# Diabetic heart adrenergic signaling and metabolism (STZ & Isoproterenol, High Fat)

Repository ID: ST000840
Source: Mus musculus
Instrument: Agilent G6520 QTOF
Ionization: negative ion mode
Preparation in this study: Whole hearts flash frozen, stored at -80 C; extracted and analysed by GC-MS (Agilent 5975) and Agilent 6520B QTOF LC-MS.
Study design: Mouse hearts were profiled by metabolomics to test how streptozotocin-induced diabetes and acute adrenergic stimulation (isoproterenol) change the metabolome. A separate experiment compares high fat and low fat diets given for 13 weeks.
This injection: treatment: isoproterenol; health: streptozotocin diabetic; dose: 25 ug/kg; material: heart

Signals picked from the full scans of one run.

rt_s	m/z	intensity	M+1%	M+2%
469	727.522	2.0e3	-	-
469	135.998	1.1e3	-	-
469	883.498	1.1e3	35	-
469	857.505	9.3e2	-	-
469	289.046	8.6e2	-	-
470	907.504	9.9e2	-	-
470	253.204	9.6e2	-	-
470	258.907	9.3e2	-	-
470	142.043	8.3e2	-	-
471	149.051	3.9e3	-	-
471	821.591	1.4e3	-	-
471	779.476	1.3e3	-	-
471	820.498	1.1e3	-	-
471	309.206	1.1e3	-	-
471	850.546	8.9e2	-	-
472	247.032	1.2e3	-	-
472	738.481	1.0e3	-	-
473	176.034	1.6e3	-	-
474	329.232	1.3e3	-	-
474	752.531	9.0e2	-	-
475	116.955	1.2e3	-	-
475	146.018	1.1e3	-	-
475	682.564	8.4e2	-	-
476	871.535	3.6e3	-	-
477	832.547	2.2e3	-	-
477	289.043	1.3e3	-	-
477	172.089	1.0e3	-	-
478	248.960	9.5e2	-	-
479	1112.948	1.4e3	-	-
479	159.068	1.2e3	-	-
479	926.490	9.4e2	-	-
480	154.937	1.4e3	-	-
480	872.539	1.2e3	-	-
480	232.990	8.3e2	-	-
481	271.083	1.6e3	-	-
481	833.553	1.2e3	-	-
481	759.491	8.3e2	-	-
482	122.959	1.3e3	-	-
482	465.134	9.5e2	-	-
482	131.165	8.3e2	-	-
